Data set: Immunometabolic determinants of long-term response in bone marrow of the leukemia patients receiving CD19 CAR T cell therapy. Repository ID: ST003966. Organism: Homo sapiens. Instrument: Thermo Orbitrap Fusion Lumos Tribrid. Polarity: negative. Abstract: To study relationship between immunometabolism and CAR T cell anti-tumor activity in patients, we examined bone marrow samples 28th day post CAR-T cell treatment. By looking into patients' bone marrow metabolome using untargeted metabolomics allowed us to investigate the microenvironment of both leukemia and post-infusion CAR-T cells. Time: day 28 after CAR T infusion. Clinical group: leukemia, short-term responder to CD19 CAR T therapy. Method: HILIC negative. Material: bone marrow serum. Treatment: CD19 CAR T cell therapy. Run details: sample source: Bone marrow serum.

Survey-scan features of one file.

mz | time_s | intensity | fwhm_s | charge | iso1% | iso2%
165.005 | 251 | 1.3e5 | 23 | - | - | -
178.299 | 251 | 1.1e5 | 4 | - | - | -
261.024 | 252 | 1.2e6 | 15 | - | - | -
445.210 | 252 | 2.4e5 | 23 | - | - | -
239.042 | 252 | 3.6e5 | 15 | - | - | -
136.035 | 252 | 3.5e5 | 3 | - | - | -
181.072 | 253 | 8.2e5 | 16 | - | - | -
88.004 | 253 | 1.0e5 | 88 | - | - | -
121.051 | 254 | 6.6e5 | 18 | - | - | -
309.047 | 254 | 1.6e5 | 8 | - | - | -
160.938 | 254 | 1.4e5 | 19 | - | - | -
303.083 | 255 | 1.1e6 | 15 | - | - | -
361.126 | 255 | 3.5e5 | 13 | 1 | 17 | -
325.066 | 255 | 3.2e5 | 10 | - | - | -
244.060 | 255 | 1.7e5 | 12 | - | - | -
487.132 | 255 | 1.2e5 | 8 | - | - | -
495.118 | 255 | 9.9e4 | 8 | - | - | -
200.056 | 257 | 3.9e5 | 13 | - | - | -
140.035 | 257 | 1.6e5 | 13 | - | - | -
82.030 | 257 | 1.5e5 | 15 | - | - | -
342.987 | 257 | 1.0e5 | 12 | - | - | -
110.025 | 258 | 5.7e5 | 13 | - | - | -
111.020 | 258 | 4.9e5 | 13 | - | - | -
113.049 | 258 | 2.5e5 | 15 | - | - | -
379.101 | 258 | 3.9e5 | 9 | 1 | 16 | -
353.060 | 258 | 3.3e5 | 9 | - | - | -
243.073 | 258 | 2.9e5 | 13 | - | - | -
412.022 | 258 | 2.0e5 | 9 | - | - | -
360.998 | 258 | 1.8e5 | 9 | - | - | -
167.021 | 258 | 1.8e5 | 24 | - | - | -
366.154 | 258 | 1.4e5 | 9 | - | - | -
304.087 | 258 | 1.2e5 | 14 | - | - | -
179.035 | 258 | 1.2e5 | 19 | - | - | -
313.175 | 258 | 9.1e4 | 34 | - | - | -
174.041 | 258 | 8.8e4 | 16 | - | - | -
243.081 | 258 | 8.7e4 | 6 | - | - | -
357.055 | 259 | 7.9e5 | 9 | - | - | -
537.247 | 259 | 1.3e5 | 10 | - | - | -
178.994 | 259 | 1.2e5 | 163 | - | - | -
122.025 | 259 | 1.1e5 | 15 | - | - | -
211.977 | 259 | 9.2e4 | 11 | - | - | -
597.231 | 259 | 8.6e4 | 6 | - | - | -
226.927 | 259 | 8.4e4 | 37 | - | - | -
155.046 | 260 | 9.7e4 | 16 | - | - | -
223.047 | 261 | 3.5e5 | 17 | - | - | -
358.059 | 261 | 9.4e4 | 9 | - | - | -
158.947 | 261 | 7.7e4 | 34 | - | - | -
281.055 | 261 | 4.6e5 | 12 | - | - | -
305.099 | 261 | 4.2e5 | 15 | 1 | 16 | -
209.032 | 261 | 2.7e5 | 27 | - | - | -
291.033 | 261 | 1.6e5 | 19 | - | - | -
381.117 | 261 | 7.6e4 | 12 | - | - | -
359.071 | 261 | 7.2e4 | 11 | - | - | -
129.019 | 262 | 4.2e5 | 84 | - | - | -
293.052 | 262 | 1.2e5 | 15 | - | - | -
308.074 | 263 | 2.7e5 | 10 | - | - | -
217.034 | 263 | 1.9e5 | 17 | - | - | -
630.365 | 263 | 1.8e5 | 17 | - | - | -
283.052 | 264 | 1.5e5 | 9 | - | - | -
135.039 | 264 | 1.4e5 | 18 | - | - | -
158.061 | 264 | 8.1e4 | 56 | - | - | -
284.089 | 264 | 3.5e5 | 17 | - | - | -
313.120 | 264 | 2.5e5 | 29 | - | - | -
243.160 | 264 | 1.2e5 | 81 | - | - | -
213.113 | 264 | 9.2e4 | 51 | - | - | -
181.000 | 264 | 8.2e4 | 42 | - | - | -
277.086 | 265 | 2.6e5 | 23 | - | - | -
178.297 | 265 | 1.0e5 | 3 | - | - | -
631.369 | 265 | 7.6e4 | 16 | - | - | -
135.034 | 265 | 5.6e5 | 16 | - | - | -
135.036 | 265 | 5.6e5 | 17 | - | - | -
233.067 | 265 | 7.5e4 | 13 | - | - | -
305.216 | 266 | 1.5e5 | 59 | - | - | -
171.008 | 266 | 9.2e4 | 14 | - | - | -
246.033 | 266 | 8.7e4 | 14 | - | - | -
261.003 | 266 | 7.0e4 | 16 | - | - | -
92.025 | 266 | 9.6e5 | 17 | - | - | -
156.945 | 266 | 3.9e5 | 36 | - | - | -
159.103 | 266 | 7.4e4 | 79 | - | - | -
245.029 | 268 | 7.4e5 | 16 | - | - | -
160.936 | 268 | 4.0e5 | 43 | - | - | -
136.028 | 268 | 3.9e5 | 17 | - | - | -
303.991 | 268 | 1.3e5 | 15 | - | - | -
355.027 | 268 | 1.0e5 | 12 | - | - | -
340.203 | 269 | 3.2e5 | 96 | - | - | -
234.957 | 269 | 1.6e5 | 15 | - | - | -
240.036 | 269 | 1.5e5 | 42 | - | - | -
149.028 | 269 | 7.7e4 | 27 | - | - | -
87.015 | 270 | 1.0e5 | 13 | - | - | -
285.207 | 270 | 7.1e4 | 57 | - | - | -
127.051 | 271 | 1.1e5 | 29 | - | - | -
134.895 | 272 | 4.5e5 | 42 | - | - | -
257.078 | 272 | 2.1e5 | 22 | - | - | -
136.892 | 272 | 1.4e5 | 45 | - | - | -
144.967 | 272 | 1.1e5 | 38 | - | - | -
237.109 | 272 | 1.6e5 | 57 | - | - | -
146.966 | 272 | 8.6e4 | 34 | - | - | -
204.067 | 273 | 1.2e6 | 25 | 1 | 14 | -
221.155 | 273 | 8.3e5 | 75 | - | - | -
253.108 | 273 | 4.5e5 | 38 | 1 | 18 | -
